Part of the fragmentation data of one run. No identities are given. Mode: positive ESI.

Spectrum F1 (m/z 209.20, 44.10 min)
m/z	149.019	167.043	182.228	191.077
intensity	100	50	11	87

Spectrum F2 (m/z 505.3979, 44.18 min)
m/z	237.128	321.375	335.302	391.483	393.309	403.309	407.297	408.231	431.359	435.339	445.530	449.254	449.944	459.468	477.522	487.538	488.465	497.114
intensity	3	3	3	2	2	2	9	4	2	2	3	25	2	4	4	100	6	3

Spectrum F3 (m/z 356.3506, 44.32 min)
m/z	310.324	338.397	339.318
intensity	2	54	100

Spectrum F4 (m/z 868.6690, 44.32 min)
m/z	199.169	227.200	255.231	283.263
intensity	5	96	100	7

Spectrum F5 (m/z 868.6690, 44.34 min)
m/z	199.221	227.166	255.187	271.167	283.240	299.257	359.330	387.338	683.685	850.786	851.816
intensity	2	68	100	2	7	3	3	4	8	7	7

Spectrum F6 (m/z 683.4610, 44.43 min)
m/z	284.270	300.297	309.282	311.152	370.365	383.181	429.211	477.304	491.575	519.549	552.857	571.599	576.579	578.497	602.577	607.441	609.593	620.725	624.577	625.576	627.490	637.575	647.439	648.387	664.434	665.536	666.451	674.656
intensity	10	5	5	7	100	5	10	6	6	5	19	7	5	7	7	6	6	6	10	18	7	6	14	7	9	44	52	5

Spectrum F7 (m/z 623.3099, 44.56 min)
m/z	95.085	97.101	109.101	123.117	227.200	228.203	309.278	322.013	399.135	455.197	511.259	567.322
intensity	4	2	3	2	4	2	2	8	10	60	100	24

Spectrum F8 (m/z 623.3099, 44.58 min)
m/z	267.244	321.945	511.248	567.319	606.171
intensity	11	8	11	100	30

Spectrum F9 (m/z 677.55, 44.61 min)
m/z	184.073	185.077	186.077
intensity	100	29	13

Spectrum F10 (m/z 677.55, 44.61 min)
m/z	184.045	185.061	186.123	555.388	621.395	659.561	660.519
intensity	100	25	11	6	6	17	2

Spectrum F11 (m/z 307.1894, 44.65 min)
m/z	56.978	71.093	81.085	99.112	109.147	141.133	149.015	167.018	251.086	271.285	289.193
intensity	3	11	2	11	3	24	100	47	12	3	36

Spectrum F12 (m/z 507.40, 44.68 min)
m/z	183.222	377.345	381.336	448.403	449.479	451.373	461.523	471.515	489.433	490.433
intensity	3	3	2	3	3	6	9	9	100	5

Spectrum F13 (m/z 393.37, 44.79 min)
m/z	95.085	97.101	109.101	111.116	113.059	123.117	137.132	141.091	151.148	155.106	165.127	165.163	179.143	179.179	183.138	193.158	197.153	207.174	221.190	225.184	249.221	267.231	291.268	309.278	357.351	375.361	376.258	393.372
intensity	37	25	53	28	18	55	66	16	35	13	18	23	17	21	65	13	16	20	16	17	15	13	14	14	14	61	12	100

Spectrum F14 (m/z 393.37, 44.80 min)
m/z	109.095	123.110	137.092	151.144	165.143	179.226	183.162	193.129	197.130	207.175	221.166	225.179	239.210	249.232	253.206	263.239	267.273	277.264	281.230	291.245	295.226	309.259	323.273	337.291	347.339	357.347	375.338	376.239
intensity	5	5	5	5	8	5	7	4	6	6	5	8	11	8	10	6	13	4	11	6	13	19	12	9	8	10	100	16

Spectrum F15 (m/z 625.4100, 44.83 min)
m/z	201.073	215.068	230.983	249.151	251.069	267.204	269.254	339.272	341.042	387.166	393.340	411.290	413.394	503.361	515.319	517.334	533.301	568.349	569.318	607.343	608.281
intensity	5	2	2	2	11	2	3	23	9	2	2	7	2	7	30	38	44	5	24	100	6

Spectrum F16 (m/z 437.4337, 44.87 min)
m/z	109.090	111.080	123.117	151.162	165.198	177.207	179.157	193.199	207.184	225.277	233.297	251.205	275.181	279.237	281.321	293.340	295.233	309.335	323.355	335.384	351.418	377.423	379.409	381.086	391.378	392.315	419.434	420.410
intensity	7	6	8	14	7	3	5	8	3	3	6	3	3	3	3	4	4	5	3	5	3	9	4	6	5	19	100	5

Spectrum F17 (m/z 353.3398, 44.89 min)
m/z	97.099	99.139	111.110	137.143	151.184	165.191	191.199	207.246	219.214	227.143	237.156	255.293	265.271	267.282	269.295	285.242	285.882	293.293	295.169	297.360	303.372	304.354	307.339	309.375	317.375	321.322	335.344	336.417
intensity	11	4	9	4	6	7	9	4	6	6	4	7	5	16	5	99	11	4	8	20	5	5	5	11	26	10	100	10

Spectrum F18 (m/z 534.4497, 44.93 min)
m/z	123.861	149.193	194.190	199.221	227.221	298.360	347.199	365.157	395.426	396.937	404.316	422.437	447.372	460.519	476.554	478.424	479.303	489.426	498.482	499.399	504.713	515.415	516.498	517.517	518.600	524.324	525.862	526.520
intensity	4	4	3	7	12	4	8	3	5	4	3	6	17	4	4	18	10	10	7	6	5	3	100	40	8	4	10	7

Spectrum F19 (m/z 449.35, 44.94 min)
m/z	85.119	86.119	99.104	123.113	141.159	142.149	143.137	149.075	150.138	165.215	197.211	207.251	289.237	290.179	291.172	305.332	307.192	308.200	309.202	337.349	347.371	349.382	391.471	393.069	413.471	431.386
intensity	47	15	28	14	100	69	21	3	4	7	2	2	31	79	82	2	14	41	56	2	2	2	13	3	5	81

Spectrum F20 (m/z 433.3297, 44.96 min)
m/z	99.125	127.094	141.145	149.018	167.126	181.213	191.125	275.116	288.356	289.171	293.244	307.153	335.409	349.423	375.433	377.384	397.380	415.394
intensity	18	64	76	38	2	2	2	100	9	91	23	22	2	2	3	2	2	26

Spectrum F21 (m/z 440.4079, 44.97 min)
m/z	123.117	283.263	300.289	340.320	384.346	440.409
intensity	2	10	14	58	2	100

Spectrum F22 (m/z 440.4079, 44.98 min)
m/z	283.309	300.303	340.379	384.349	422.446	423.413
intensity	13	19	100	8	4	4

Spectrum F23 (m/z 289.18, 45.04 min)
m/z	88.121	106.113	135.142	139.112	149.142	162.088	173.092	177.204	179.220	189.141	205.261	211.188	215.215	219.268	227.173	228.180	229.267	232.240	233.249	243.193	245.254	247.192	253.223	261.293	271.185	272.186	273.342	289.178
intensity	7	7	9	2	4	2	2	5	5	6	10	3	8	6	9	7	7	3	18	24	3	11	3	7	100	10	2	37

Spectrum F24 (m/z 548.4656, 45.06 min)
m/z	210.205	425.921	436.407	437.361	460.725	474.488	488.480	489.577	490.568	492.422	493.311	503.465	512.483	513.444	520.612	530.477	531.442	532.523	540.164	540.941
intensity	2	3	3	7	3	3	8	5	3	12	100	9	6	7	3	51	25	3	3	2

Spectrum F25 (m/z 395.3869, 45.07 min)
m/z	95.085	97.101	107.085	109.101	111.080	111.116	115.075	121.101	123.116	125.096	125.132	127.111	135.117	137.132	139.111	149.132	151.148	163.147	165.164	167.143	177.164	191.179	193.195	205.195	319.336	359.366	377.377	395.386
intensity	29	41	15	88	7	35	9	19	48	31	17	9	16	25	7	49	33	13	10	10	5	21	4	5	8	9	14	100

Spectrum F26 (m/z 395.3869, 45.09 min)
m/z	83.095	97.092	107.125	109.105	111.141	123.129	125.100	135.145	137.167	139.179	149.142	151.112	153.139	163.197	165.214	191.180	209.258	267.325	283.272	311.273	321.398	337.371	339.328	349.385	354.402	359.374	377.434	378.426
intensity	3	11	4	13	13	13	13	3	6	3	22	13	6	7	6	25	3	2	3	3	4	6	5	3	9	44	100	11

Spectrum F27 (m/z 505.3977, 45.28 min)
m/z	123.142	191.093	193.076	263.164	265.166	279.204	309.300	351.362	391.403	421.426	429.373	435.364	445.389	448.746	449.439	459.309	460.655	469.465	482.515	487.461	488.566	505.397
intensity	3	3	2	3	2	3	3	4	3	2	7	2	4	3	11	4	2	8	3	100	7	32

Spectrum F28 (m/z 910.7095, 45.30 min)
m/z	282.991	284.058	628.550	629.603	649.541	650.551	651.591	668.516	893.627
intensity	25	5	10	3	18	100	29	4	4

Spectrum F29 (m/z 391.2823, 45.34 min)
m/z	71.102	113.077	123.142	137.146	149.035	163.199	167.003	191.196	233.250	261.130	279.149	289.307	317.368	333.357	335.323	373.372
intensity	14	33	3	3	100	3	20	2	2	19	95	2	2	5	5	24

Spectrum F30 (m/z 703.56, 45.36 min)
m/z	184.086	185.066	186.023	685.616
intensity	100	29	10	17

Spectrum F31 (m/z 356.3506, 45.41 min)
m/z	95.085	97.101	100.111	184.205	212.238	267.997	286.301	294.315	296.328	300.326	308.330	310.346	313.328	314.339	326.341	333.211	338.342
intensity	4	5	5	3	3	2	2	100	8	4	7	18	4	2	57	2	32

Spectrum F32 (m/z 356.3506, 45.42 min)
m/z	294.330	310.366	326.379	338.355	339.323
intensity	29	4	16	100	60

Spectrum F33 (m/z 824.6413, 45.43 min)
m/z	184.073	199.169	227.200	255.231	283.262
intensity	11	7	98	100	7

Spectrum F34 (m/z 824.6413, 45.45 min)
m/z	184.085	199.210	227.203	255.234	283.242	299.253	359.396	387.267	639.633	806.661	807.699
intensity	2	3	78	100	8	2	2	4	10	6	5

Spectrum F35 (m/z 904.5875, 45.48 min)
m/z	283.249	287.012	365.348	369.402	456.329	503.575	523.343	578.645	583.610	603.922	607.583	615.576	645.627	655.497	752.096	773.525	816.949	817.698	818.603	825.581	830.813	841.953	844.859	845.830	869.612	881.469	886.886	887.766
intensity	19	14	19	22	18	18	23	17	15	13	13	14	100	25	17	17	15	19	18	17	17	40	45	27	19	24	84	92

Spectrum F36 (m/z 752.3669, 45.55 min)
m/z	184.057	227.161	283.221	284.329	344.176	364.283	392.367	479.253	496.355	497.452	540.215	567.432	611.608	617.958	647.393	653.603	676.561	689.708	692.669	693.543	694.647	696.483	707.391	717.759	732.230	733.618	734.633	735.630
intensity	100	7	7	21	5	11	20	6	6	6	7	7	22	6	10	7	7	9	9	18	10	10	26	12	6	6	34	17

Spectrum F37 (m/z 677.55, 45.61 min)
m/z	184.073	185.076	186.077
intensity	100	29	13

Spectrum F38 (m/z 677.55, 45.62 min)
m/z	184.096	185.058	186.079	555.458	621.518	659.647
intensity	100	29	14	3	3	15

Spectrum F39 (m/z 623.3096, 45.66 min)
m/z	227.200	267.257	322.031	511.381	567.402	577.680	605.357	606.339	615.202
intensity	3	43	29	3	35	4	25	100	3

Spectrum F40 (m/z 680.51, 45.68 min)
m/z	184.060	185.052	186.036	227.175	340.413	617.664	624.513	635.656	645.763	660.510	662.544	663.551	669.438
intensity	100	37	16	8	16	2	5	3	2	3	6	29	3

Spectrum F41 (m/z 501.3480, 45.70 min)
m/z	123.117	333.160	389.223	445.285	501.347
intensity	4	9	100	47	12

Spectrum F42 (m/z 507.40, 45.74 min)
m/z	409.442	419.453	447.494	448.460	449.468	451.264	461.541	471.428	489.486	490.408
intensity	3	3	2	4	4	7	8	12	100	5

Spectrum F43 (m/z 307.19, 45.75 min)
m/z	95.085	149.023	251.046	307.189
intensity	2	100	30	2

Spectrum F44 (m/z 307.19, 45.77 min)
m/z	71.087	85.089	123.155	141.159	149.026	167.054	251.041	271.331	289.185
intensity	11	22	3	24	100	34	16	2	33

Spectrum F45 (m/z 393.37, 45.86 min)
m/z	95.085	97.101	109.101	111.116	113.059	123.117	137.132	141.091	151.148	165.127	165.163	179.143	179.179	183.138	193.195	197.153	207.174	221.189	225.185	239.200	249.221	263.236	267.232	291.267	357.351	375.361	376.259	393.374
intensity	36	28	56	32	17	53	71	16	32	21	26	15	27	66	12	15	21	15	17	12	15	13	12	14	15	62	16	100

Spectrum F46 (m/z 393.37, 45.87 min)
m/z	109.142	123.087	137.128	151.146	165.174	179.195	183.158	193.168	197.154	207.173	221.221	225.204	239.207	249.258	253.253	263.253	267.252	277.249	281.262	291.301	295.268	309.300	323.351	337.327	347.424	357.372	375.415	376.310
intensity	5	5	5	6	8	5	7	5	6	7	6	8	11	10	11	5	12	5	13	6	14	20	12	9	8	12	100	16

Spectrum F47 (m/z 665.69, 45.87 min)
m/z	100.006	105.911	127.046	144.146	146.981	184.073	190.102	227.201	271.841	312.163	326.340	340.357	386.213	445.087	448.922	457.477	497.285	535.296	541.477	551.324	552.353	553.302	591.357	609.322	609.398	647.421
intensity	5	4	5	5	14	7	5	31	4	4	12	52	4	4	6	5	8	13	100	7	6	19	38	6	5	55

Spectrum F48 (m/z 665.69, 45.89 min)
m/z	227.151	326.329	340.356	541.506	553.305	591.445	609.322	610.058	630.590	647.436	648.540
intensity	3	28	100	11	3	9	40	3	5	100	2

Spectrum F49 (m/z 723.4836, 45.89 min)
m/z	146.981	184.073	500.480	518.491	540.473	664.465
intensity	12	11	3	2	100	32

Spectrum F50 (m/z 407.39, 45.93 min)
m/z	109.057	123.071	151.146	165.118	169.120	183.074	193.168	197.133	207.176	211.158	221.226	225.196	239.238	253.203	267.250	277.261	281.198	295.206	305.279	309.279	323.291	333.318	337.355	351.398	361.386	371.375	389.365	390.299
intensity	6	10	7	7	9	7	8	11	8	13	6	12	13	13	20	6	19	19	5	15	21	7	11	12	18	12	100	10

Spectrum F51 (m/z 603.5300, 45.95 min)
m/z	135.053	137.184	149.172	151.147	153.156	165.149	191.247	235.222	237.218	247.221	265.251	266.254	319.340	321.392	323.313	339.285	341.326	456.374	529.631	530.693	543.420	545.577	547.509	548.464	557.758	567.625	585.510	586.596
intensity	10	5	6	6	5	5	4	4	5	26	100	10	5	29	4	14	30	4	18	4	8	10	19	8	7	12	91	17

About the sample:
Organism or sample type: Homo sapiens
Mass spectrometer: LTQ Orbitrap Velos
Sample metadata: method: lipidomics, positive mode, HSS T3 column, LTQ Orbitrap Velos; time: 36 h; material: primary human microvascular endothelial cells; treatment: mock infection; extract: MPLEx chloroform phase (lipids)
Project: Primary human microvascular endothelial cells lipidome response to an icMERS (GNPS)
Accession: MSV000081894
